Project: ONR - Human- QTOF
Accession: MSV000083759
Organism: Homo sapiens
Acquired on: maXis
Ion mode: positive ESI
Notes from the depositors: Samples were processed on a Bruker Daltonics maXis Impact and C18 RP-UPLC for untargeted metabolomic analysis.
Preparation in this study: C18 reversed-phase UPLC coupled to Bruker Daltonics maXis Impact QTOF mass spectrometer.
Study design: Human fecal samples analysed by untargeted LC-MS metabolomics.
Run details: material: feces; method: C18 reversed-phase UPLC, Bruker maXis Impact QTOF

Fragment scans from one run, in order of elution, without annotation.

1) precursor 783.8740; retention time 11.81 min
226.9503/0.013
438.2879/0.007
497.3318/0.009
641.4371/0.011
780.5441/0.012
781.2004/0.014
782.1760/0.008
783.8742/1.000

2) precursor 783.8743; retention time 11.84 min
107.9638/0.012
123.0397/0.010
137.0541/0.011
195.1005/0.008
223.0928/0.011
237.1070/0.011
389.2523/0.009
438.2863/0.009
467.3123/0.011
525.3497/0.016
780.0223/0.009
780.2672/0.010
780.5084/0.011
781.1909/0.018
782.1923/0.013
783.8736/1.000

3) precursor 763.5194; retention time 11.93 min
101.0701/1.000
102.0738/0.097
174.9504/0.045
226.9504/0.071
761.2601/0.050
761.5060/0.116

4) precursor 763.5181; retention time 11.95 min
101.0699/1.000
102.0722/0.106
123.0442/0.063
137.0558/0.076
216.9197/0.146
226.9490/0.128
237.1095/0.052
283.1118/0.053
667.7832/0.062
761.5054/0.084

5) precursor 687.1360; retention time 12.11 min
129.9884/0.007
137.0573/0.012
158.9651/0.013
181.0804/0.015
186.9955/0.007
197.0766/0.007
216.9236/0.011
217.1000/0.006
226.9505/0.008
237.1110/0.008
271.1191/0.006
295.1468/0.010
409.2675/0.008
559.5165/0.024
668.4586/0.009
683.6437/0.006
684.5448/0.008
685.4365/0.523
685.5585/0.007
687.1354/1.000

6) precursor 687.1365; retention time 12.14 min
123.0408/0.012
162.9977/0.007
179.0641/0.006
181.0815/0.006
209.0764/0.011
295.1514/0.008
380.2411/0.007
389.2475/0.005
399.1943/0.006
409.7650/0.007
413.1928/0.006
447.2943/0.010
496.8313/0.007
559.5231/0.005
560.5353/0.006
684.4425/0.008
684.9957/0.006
685.3428/0.013
685.4359/0.328
685.5844/0.006
687.1357/1.000

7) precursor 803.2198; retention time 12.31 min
216.9185/0.024
226.9479/0.036
343.2223/0.022
783.5429/0.066
783.8731/0.030
784.2034/0.042
799.5523/0.031
801.5852/0.029
803.2212/1.000

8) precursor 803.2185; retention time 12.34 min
90.9739/0.025
123.0399/0.029
181.0821/0.020
226.9519/0.039
239.0905/0.027
267.1177/0.021
783.8694/0.036
799.2005/0.026
799.5336/0.031
799.8730/0.023
801.5178/0.025
803.2196/1.000

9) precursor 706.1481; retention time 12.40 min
123.0378/0.022
137.0601/0.022
181.0800/0.022
197.0780/0.038
216.9206/0.019
277.1414/0.021
309.1216/0.019
383.1996/0.023
389.2488/0.028
467.3096/0.024
686.8112/0.049
687.1367/0.030
690.4631/0.021
702.7385/0.026
702.9683/0.022
703.2093/0.021
703.3419/0.018
704.5451/0.030
706.1486/1.000

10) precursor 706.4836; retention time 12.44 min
64.9748/0.009
99.0788/0.011
123.0415/0.008
158.9628/0.010
197.0776/0.011
253.1152/0.008
401.1913/0.008
525.3528/0.009
679.4557/0.010
686.8086/0.012
687.4776/0.013
689.4570/0.009
703.2220/0.011
703.3674/0.009
703.4808/0.012
703.5402/0.015
703.7225/0.012
704.5862/0.009
706.4849/1.000

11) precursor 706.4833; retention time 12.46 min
106.9665/0.010
107.9651/0.009
123.0424/0.008
162.9969/0.008
179.0695/0.008
181.0803/0.012
197.0785/0.018
247.1255/0.007
447.2980/0.008
554.8795/0.013
703.2239/0.013
703.4061/0.008
703.4841/0.021
703.5496/0.011
703.7330/0.012
704.4678/0.011
704.5446/0.011
706.4839/1.000

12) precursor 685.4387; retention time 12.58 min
123.0407/0.036
158.9613/0.072
181.0768/0.035
197.0782/0.045
226.9504/0.077
237.1099/0.046
285.1288/0.032
321.1724/0.040
329.1633/0.034
365.1887/0.032
369.1927/0.036
682.3404/0.042
683.4326/0.067
683.6317/0.063
685.4372/1.000

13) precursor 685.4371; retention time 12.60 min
123.0386/0.043
158.9628/0.097
165.0536/0.032
177.0838/0.034
179.0666/0.034
197.0787/0.052
219.1024/0.033
223.0923/0.033
226.9483/0.058
235.0950/0.040
237.1084/0.032
243.9358/0.044
323.1411/0.038
351.1778/0.031
682.5482/0.044
683.3497/0.038
683.4400/0.080
683.5145/0.045
683.6301/0.052
685.4359/1.000

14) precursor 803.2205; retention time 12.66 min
158.9639/0.012
226.9521/0.028
253.1074/0.013
302.0984/0.011
362.9211/0.012
438.2838/0.012
467.3130/0.016
496.3301/0.011
525.3475/0.018
525.8504/0.013
797.8954/0.013
801.3881/0.012
803.2192/1.000

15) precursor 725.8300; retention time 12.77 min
123.0400/0.035
158.9619/0.034
216.9196/0.028
219.0252/0.023
221.1232/0.024
226.9528/0.043
235.1304/0.025
307.1089/0.025
335.1501/0.027
622.4204/0.023
685.4374/0.441
686.4417/0.152
687.4373/0.040
699.0163/0.026
706.1533/0.073
706.4808/0.082
706.8181/0.058
707.1547/0.024
725.8299/1.000

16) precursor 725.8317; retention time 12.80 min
80.9464/0.015
158.9617/0.021
181.0806/0.018
184.9788/0.018
186.9970/0.016
195.0982/0.036
197.0805/0.034
223.0889/0.020
226.9505/0.023
353.1909/0.017
367.1726/0.016
381.1503/0.016
409.2226/0.022
685.4359/0.322
686.4417/0.167
687.4482/0.025
706.1475/0.061
706.4899/0.021
725.8303/1.000

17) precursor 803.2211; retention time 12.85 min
123.0417/0.013
158.9616/0.017
226.9492/0.074
362.9264/0.016
679.4765/0.013
795.5641/0.015
801.3586/0.014
803.2191/1.000

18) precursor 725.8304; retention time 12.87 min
90.9771/0.009
123.0402/0.013
137.0562/0.012
158.9644/0.015
181.0794/0.014
191.0263/0.009
193.0823/0.011
195.0975/0.009
203.0983/0.009
209.0762/0.009
237.1054/0.011
309.1650/0.009
323.1433/0.009
327.1472/0.009
409.2200/0.011
685.4337/0.157
686.4405/0.064
687.4446/0.011
706.1541/0.015
706.4651/0.009
725.8298/1.000

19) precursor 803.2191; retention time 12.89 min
158.9629/0.027
226.9461/0.022
725.8276/0.029
726.1772/0.022
787.5376/0.021
801.5359/0.035
803.2186/1.000

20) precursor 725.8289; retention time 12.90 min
123.0403/0.007
158.9619/0.008
184.8910/0.010
193.0827/0.014
195.0955/0.008
209.0827/0.008
216.9220/0.011
226.9521/0.013
231.0565/0.008
237.1102/0.013
255.1233/0.007
293.1367/0.008
355.1673/0.008
381.1835/0.008
612.9235/0.010
685.4357/0.115
686.4432/0.039
687.4453/0.011
725.8289/1.000

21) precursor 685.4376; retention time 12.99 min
123.0412/0.157
158.9660/0.056
205.0411/0.076
223.0975/0.068
226.9512/0.069
239.0876/0.061
255.1252/0.054
267.1222/0.051
369.1931/0.061
681.9573/0.056
683.3024/0.053
683.3578/0.051
683.4449/0.109
685.4337/1.000

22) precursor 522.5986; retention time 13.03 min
90.9742/0.032
107.9663/0.029
123.0405/0.041
129.9860/0.032
137.0565/0.035
158.9618/0.032
177.0888/0.021
225.1064/0.027
235.1298/0.025
237.1093/0.039
281.1330/0.023
371.1665/0.035
407.2419/0.032
520.3665/0.034
522.5999/1.000

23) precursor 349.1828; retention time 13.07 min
90.9748/0.080
184.8883/0.042
191.0656/0.052
291.1595/0.075
293.1329/0.075
347.1649/0.245
349.1816/1.000
